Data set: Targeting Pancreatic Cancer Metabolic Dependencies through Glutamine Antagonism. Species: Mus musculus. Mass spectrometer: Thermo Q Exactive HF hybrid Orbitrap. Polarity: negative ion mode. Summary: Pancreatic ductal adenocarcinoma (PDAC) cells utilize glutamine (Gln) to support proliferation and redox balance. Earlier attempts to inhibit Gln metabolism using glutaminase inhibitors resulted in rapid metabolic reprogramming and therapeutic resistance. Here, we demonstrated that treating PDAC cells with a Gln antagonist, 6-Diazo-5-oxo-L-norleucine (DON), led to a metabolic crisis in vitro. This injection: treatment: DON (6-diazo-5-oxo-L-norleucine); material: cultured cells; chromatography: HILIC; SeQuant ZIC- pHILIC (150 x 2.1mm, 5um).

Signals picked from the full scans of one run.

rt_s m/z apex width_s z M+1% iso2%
345 114.055 6.5e4 21 - - -
345 94.963 4.8e4 14 - - -
345 201.087 4.5e4 25 - - -
345 127.983 4.0e4 14 - - -
347 115.039 4.6e4 24 - - -
351 167.057 1.2e5 140 - - -
351 106.040 1.0e5 5 - - -
351 107.035 4.2e4 5 - - -
354 169.097 1.7e5 94 - - -
354 166.014 7.0e4 6 - - -
354 94.962 4.6e4 6 - - -
356 217.119 1.3e5 27 - - -
358 136.861 3.0e4 95 - - -
359 134.864 1.2e5 78 - - -
359 160.061 5.0e4 21 - - -
359 94.996 5.0e4 13 - - -
362 166.015 7.7e4 14 - - -
362 170.020 7.3e4 24 - - -
362 94.963 5.0e4 10 - - -
362 127.983 4.4e4 9 - - -
362 91.005 3.5e4 18 - - -
362 258.145 2.8e4 28 - - -
363 132.011 6.8e4 16 - - -
363 157.122 4.6e4 53 - - -
363 218.046 2.8e4 7 - - -
364 136.018 3.3e4 20 - - -
367 166.091 7.2e4 11 - - -
367 94.996 4.9e4 11 - - -
367 94.962 4.4e4 8 - - -
367 127.982 4.1e4 11 - - -
367 218.160 4.0e4 11 - - -
367 218.044 3.3e4 16 - - -
367 91.036 3.3e4 8 - - -
369 219.106 1.6e5 21 - - -
372 170.020 8.4e4 13 - - -
374 88.039 7.5e4 36 - - -
376 108.055 4.0e4 18 - - -
376 121.893 2.8e4 9 - - -
377 107.035 9.1e4 5 - - -
377 73.028 5.4e4 18 - - -
379 168.049 1.1e5 223 - - -
379 152.045 7.1e4 18 - - -
379 218.162 3.9e4 13 - - -
379 299.096 3.1e4 22 - - -
379 121.894 2.9e4 15 - - -
380 110.974 1.5e5 12 - - -
382 166.092 8.0e4 28 - - -
382 94.996 5.5e4 28 - - -
383 107.933 1.7e5 153 - - -
383 154.946 2.8e4 23 - - -
384 126.904 1.0e5 69 - - -
384 172.957 7.6e4 27 - - -
389 93.000 7.7e4 207 - - -
389 187.108 4.1e4 26 - - -
390 120.018 6.2e4 15 - - -
390 121.916 2.9e4 36 - - -
390 121.870 2.7e4 5 - - -
391 121.893 4.1e4 9 - - -
391 111.008 3.9e4 76 - - -
391 78.001 2.7e4 26 - - -
392 111.040 1.3e5 8 - - -
392 130.050 1.0e5 19 - - -
394 190.017 6.6e4 17 - - -
394 194.024 5.2e4 20 - - -
394 91.037 2.8e4 25 - - -
395 78.012 2.6e4 12 - - -
397 146.045 7.5e4 21 - - -
397 166.017 4.2e4 28 - - -
397 121.873 3.9e4 7 - - -
397 401.076 2.8e4 29 1 34 -
398 128.036 7.6e4 16 - - -
398 205.831 5.1e4 119 - - -
398 121.894 4.8e4 5 - - -
398 78.024 3.9e4 11 - - -
398 431.176 3.1e4 18 - - -
398 78.013 2.7e4 5 - - -
398 434.086 2.7e4 18 - - -
399 181.050 1.5e5 17 1 9 -
399 121.917 4.3e4 13 - - -
399 91.005 3.9e4 25 - - -
401 434.140 5.2e4 17 - - -
401 121.871 4.0e4 10 - - -
401 305.036 2.9e4 18 - - -
402 110.024 1.2e5 10 - - -
402 134.864 5.7e4 16 - - -
402 147.044 3.8e4 6 - - -
402 425.119 3.7e4 17 - - -
402 112.016 3.5e4 15 - - -
402 509.111 3.0e4 17 - - -
403 121.894 4.6e4 7 - - -
403 121.915 4.0e4 15 - - -
403 166.017 3.5e4 10 - - -
405 265.043 1.8e5 21 1 9 -
405 454.148 1.0e5 20 1 16 -
405 200.055 9.6e4 18 1 11 -
405 494.120 5.1e4 18 - - -
405 121.872 4.7e4 7 - - -
405 78.023 3.9e4 7 - - -
405 481.192 3.3e4 24 - - -
405 173.092 2.6e4 22 - - -
406 127.982 9.2e4 11 - - -
406 203.834 5.1e4 42 - - -
406 414.089 3.4e4 30 - - -
406 196.028 3.1e4 13 - - -
406 873.667 3.0e4 289 - - -
406 383.075 2.8e4 24 - - -
406 432.104 2.7e4 22 - - -
406 487.580 2.7e4 22 - - -
406 227.091 2.6e4 70 - - -
408 417.163 5.1e4 17 - - -
408 121.870 4.3e4 6 - - -
408 78.024 4.1e4 17 - - -
408 78.000 3.9e4 10 - - -
408 152.034 3.2e4 15 - - -
408 136.862 3.0e4 24 - - -
408 215.055 2.6e4 55 - - -
409 110.024 1.1e5 10 - - -
409 243.132 8.4e4 18 - - -
409 174.057 5.7e4 12 - - -
409 121.895 5.6e4 10 - - -
409 130.050 3.4e4 10 - - -
411 173.095 1.3e5 12 - - -
411 242.994 1.1e5 20 - - -
411 78.001 4.5e4 14 - - -
411 413.166 4.5e4 27 - - -
411 178.017 4.4e4 14 - - -
411 136.990 2.8e4 34 - - -
412 147.044 1.1e5 14 - - -
412 135.001 1.1e5 7 - - -
412 121.894 5.6e4 9 - - -
412 156.074 4.3e4 19 - - -
412 111.008 3.9e4 9 - - -
412 173.044 3.1e4 72 - - -
414 164.108 9.7e4 7 - - -
414 78.013 2.6e4 10 - - -
415 135.058 1.8e5 7 - - -
415 116.927 1.1e5 5 - - -
415 128.035 9.5e4 46 - - -
415 166.092 8.0e4 12 - - -
415 174.140 6.5e4 17 - - -
415 94.996 6.4e4 9 - - -
415 121.896 4.2e4 8 - - -
415 78.001 3.5e4 9 - - -
415 121.917 2.9e4 7 - - -
416 125.899 1.8e5 24 - - -
416 78.024 3.7e4 8 - - -
416 91.038 3.6e4 6 - - -
416 121.918 2.9e4 6 - - -
418 136.027 4.7e4 16 - - -
418 223.963 3.8e4 14 - - -
418 404.130 2.8e4 16 - - -
419 199.037 7.3e4 20 - - -
419 121.891 3.3e4 12 - - -
419 78.011 2.9e4 20 - - -
420 89.008 6.1e4 5 - - -
420 121.870 4.3e4 12 - - -
420 78.000 3.5e4 14 - - -
421 293.051 8.6e4 15 1 17 -
421 203.103 4.6e4 30 - - -
421 78.022 3.5e4 11 - - -
423 346.118 8.1e4 19 - - -
423 244.129 2.7e4 35 - - -
424 135.002 1.1e5 7 - - -
424 121.890 4.5e4 6 - - -
424 324.074 3.7e4 22 - - -
424 77.998 3.6e4 10 - - -
424 121.911 3.0e4 7 - - -
425 286.030 3.2e4 18 - - -
426 135.002 1.5e5 13 - - -
426 91.005 3.9e4 11 - - -
426 173.045 2.8e4 15 - - -
427 135.001 7.9e4 9 - - -
427 121.870 4.7e4 10 - - -
429 78.023 4.3e4 9 - - -
429 78.011 3.3e4 15 - - -
430 106.040 1.5e5 5 - - -
430 71.013 1.2e5 17 - - -
430 189.057 8.5e4 12 - - -
430 107.035 6.0e4 9 - - -
430 78.022 3.4e4 11 - - -
430 487.564 2.8e4 13 - - -
432 87.008 6.9e4 25 - - -
432 121.894 5.8e4 8 - - -
432 78.012 3.5e4 5 - - -
432 121.870 2.7e4 9 - - -
433 186.044 2.8e4 11 - - -
434 187.041 1.3e5 13 - - -
434 127.982 9.2e4 13 - - -
434 94.962 8.1e4 12 - - -
434 77.998 4.6e4 8 - - -
435 186.113 1.2e5 18 - - -
435 166.015 8.6e4 51 - - -
435 134.864 6.4e4 18 - - -
435 121.912 4.8e4 5 - - -
435 288.985 4.4e4 18 - - -
435 78.009 3.1e4 8 - - -
435 487.559 2.9e4 10 - - -
437 106.040 1.4e5 6 - - -
437 127.983 8.1e4 9 - - -
437 270.975 7.9e4 18 - - -
437 121.868 5.0e4 6 - - -
437 121.890 4.9e4 13 - - -
437 185.081 4.1e4 120 - - -
438 121.913 4.1e4 10 - - -
439 203.833 5.7e4 25 - - -
439 78.022 4.5e4 8 - - -
439 78.000 4.0e4 6 - - -
439 121.870 3.8e4 10 - - -
439 102.055 2.7e4 53 - - -
440 130.059 1.6e5 9 - - -
440 137.132 8.6e4 12 - - -
440 94.996 7.7e4 19 - - -
440 137.074 6.8e4 15 - - -
440 121.892 5.1e4 10 - - -
440 172.060 4.3e4 20 - - -
440 195.999 3.5e4 36 - - -
440 157.049 2.9e4 14 - - -
440 339.097 2.7e4 31 - - -
442 106.040 1.2e5 5 - - -
442 205.831 6.2e4 22 - - -
442 206.046 4.8e4 26 - - -
442 78.023 4.2e4 8 - - -
442 241.107 4.2e4 22 - - -
442 121.893 3.9e4 15 - - -
442 78.001 3.8e4 5 - - -
442 172.061 3.3e4 11 - - -
442 232.924 3.2e4 15 - - -
442 121.872 3.2e4 9 - - -
442 77.968 2.8e4 25 - - -
442 190.050 2.6e4 14 - - -
443 94.996 8.7e4 7 - - -
443 136.100 5.6e4 14 - - -
443 77.998 3.9e4 9 - - -
443 78.021 3.6e4 7 - - -
443 377.141 3.3e4 22 - - -
444 225.908 3.5e4 22 - - -
445 166.092 8.9e4 9 - - -
445 111.019 6.3e4 10 - - -
445 111.007 5.7e4 32 - - -
447 169.097 1.8e5 34 - - -
447 154.946 1.5e5 20 - - -
447 193.071 1.5e5 14 - - -
447 137.133 8.0e4 11 - - -
448 130.059 1.2e5 13 - - -
448 134.864 8.6e4 23 - - -
448 94.996 8.3e4 4 - - -
448 121.891 4.7e4 13 - - -
448 157.050 2.6e4 14 - - -
449 130.113 1.8e5 14 - - -
449 185.081 4.1e4 13 - - -
449 127.896 3.7e4 35 - - -
451 132.867 1.5e5 27 - - -
451 166.093 6.6e4 5 - - -
452 121.890 4.0e4 8 - - -
452 77.999 3.9e4 14 - - -
453 266.992 1.6e5 8 - - -
453 128.059 1.3e5 5 - - -
453 89.038 4.2e4 13 - - -
455 166.092 7.9e4 11 - - -
455 301.999 6.8e4 7 - - -
455 77.999 4.3e4 12 - - -
455 78.011 3.4e4 8 - - -
455 709.608 2.6e4 14 - - -
456 478.159 1.2e5 19 1 16 -
456 557.134 6.6e4 14 1 24 -
457 165.978 6.2e4 40 - - -
457 217.082 4.5e4 21 - - -
457 78.023 4.2e4 9 - - -
457 247.093 2.8e4 29 - - -
458 396.115 1.3e5 16 1 23 -
458 136.033 1.1e5 13 - - -
458 418.097 6.4e4 16 1 23 -
458 121.914 5.5e4 13 - - -
458 78.012 3.8e4 13 - - -
460 535.152 1.6e5 15 1 24 -
460 130.112 1.2e5 20 - - -
460 135.058 9.8e4 9 - - -
460 94.996 7.4e4 11 - - -
460 121.871 6.9e4 8 - - -
460 78.023 5.6e4 7 - - -
460 121.892 5.4e4 11 - - -
460 121.915 4.8e4 16 - - -
460 339.122 4.7e4 22 - - -
460 91.036 4.1e4 27 - - -
460 268.155 3.5e4 12 - - -
460 279.059 3.2e4 22 - - -
460 87.044 3.1e4 89 - - -
460 77.968 2.8e4 13 - - -
461 78.000 6.1e4 11 - - -
461 78.012 4.7e4 12 - - -
461 150.016 4.6e4 12 - - -
461 93.017 3.8e4 56 - - -
461 176.055 2.9e4 16 - - -
461 543.137 2.7e4 17 - - -
461 598.147 2.7e4 12 - - -
461 121.873 2.7e4 9 - - -
462 352.050 1.8e5 17 1 9 -
462 268.070 1.4e5 19 - - -
462 92.024 1.0e5 19 - - -
462 121.896 4.4e4 9 - - -
462 121.918 3.4e4 5 - - -
462 78.013 2.6e4 8 - - -
464 121.894 8.0e4 7 - - -
464 121.872 6.5e4 8 - - -
464 152.918 6.1e4 16 - - -
464 78.023 5.3e4 7 - - -
464 157.122 3.7e4 30 - - -
465 121.916 6.6e4 11 - - -
465 78.023 5.7e4 16 - - -
465 78.001 5.0e4 8 - - -
465 487.575 3.9e4 12 - - -
465 129.031 3.5e4 17 - - -
465 129.011 2.7e4 13 - - -
467 103.039 2.9e4 17 - - -
468 150.920 1.7e5 17 - - -
468 135.001 9.0e4 15 - - -
468 121.893 7.8e4 17 - - -
468 121.870 6.1e4 9 - - -
468 150.016 4.7e4 8 - - -
468 136.027 2.8e4 21 - - -
468 176.056 2.6e4 12 - - -
469 273.075 1.7e5 18 1 8 -
469 130.059 1.5e5 6 1 6 -
469 152.918 6.2e4 6 - - -
469 78.022 5.3e4 6 - - -
469 77.999 5.1e4 5 - - -
469 269.079 5.1e4 8 - - -
469 89.041 4.8e4 34 - - -
469 164.071 4.7e4 32 - - -
469 78.011 4.1e4 5 - - -
469 91.005 4.0e4 29 - - -
469 487.565 3.8e4 9 - - -
469 313.930 2.9e4 28 - - -
469 78.034 2.7e4 13 - - -
471 137.074 8.0e4 16 - - -
471 165.978 6.4e4 19 - - -
471 137.132 6.3e4 21 - - -
471 121.869 3.9e4 9 - - -
472 150.016 4.5e4 9 - - -
473 213.012 1.1e5 25 - - -
473 137.133 7.5e4 13 - - -
473 266.997 5.6e4 10 - - -
473 121.913 4.2e4 8 - - -
473 77.998 4.1e4 5 - - -
473 121.868 2.9e4 7 - - -
474 130.113 1.5e5 11 - - -
474 266.993 7.1e4 10 - - -
474 235.952 4.8e4 27 - - -
474 91.037 3.9e4 13 - - -
474 127.896 3.5e4 24 - - -
474 146.997 3.5e4 11 - - -
474 174.098 2.9e4 35 - - -
475 121.871 4.4e4 13 - - -
477 137.075 5.3e4 11 - - -
477 121.894 4.2e4 13 - - -
477 78.001 3.7e4 12 - - -
477 159.886 2.7e4 8 - - -
478 144.029 5.0e4 4 - - -
478 89.041 4.9e4 14 - - -
478 121.873 2.9e4 19 - - -
478 78.024 2.7e4 11 - - -
478 212.987 2.6e4 12 - - -
479 121.916 3.2e4 11 - - -
481 166.093 7.3e4 6 - - -
481 94.997 7.1e4 6 - - -
481 130.114 5.4e4 7 - - -
481 128.061 5.3e4 13 - - -
481 165.978 4.3e4 32 - - -
483 229.007 2.7e4 11 - - -
483 148.010 2.6e4 18 - - -
484 111.019 3.2e4 31 - - -
484 78.024 2.9e4 9 - - -
487 153.053 3.1e4 13 - - -
487 121.918 3.0e4 17 - - -
487 76.981 2.6e4 29 - - -
488 203.067 1.6e5 15 1 7 -
488 225.063 4.1e4 16 - - -
488 121.895 3.4e4 18 - - -
489 192.033 7.5e4 15 - - -
489 78.026 3.3e4 5 - - -
489 153.053 2.7e4 17 - - -
491 82.029 1.4e5 15 - - -
491 328.022 8.3e4 15 - - -
491 156.052 3.8e4 15 - - -
491 209.023 3.4e4 17 - - -
492 98.023 1.1e5 15 - - -
492 166.093 7.4e4 7 - - -
492 166.016 7.0e4 11 - - -
492 322.008 4.6e4 17 - - -
492 154.092 3.7e4 5 - - -
492 121.918 3.1e4 9 - - -
492 91.006 3.0e4 10 - - -
492 78.002 2.9e4 8 - - -
492 78.025 2.8e4 9 - - -
492 260.132 2.7e4 23 - - -
493 74.024 1.8e5 16 - - -
493 104.034 3.8e4 12 - - -
495 78.002 2.7e4 9 - - -
496 140.070 1.2e5 132 - - -
496 134.864 1.1e5 25 - - -
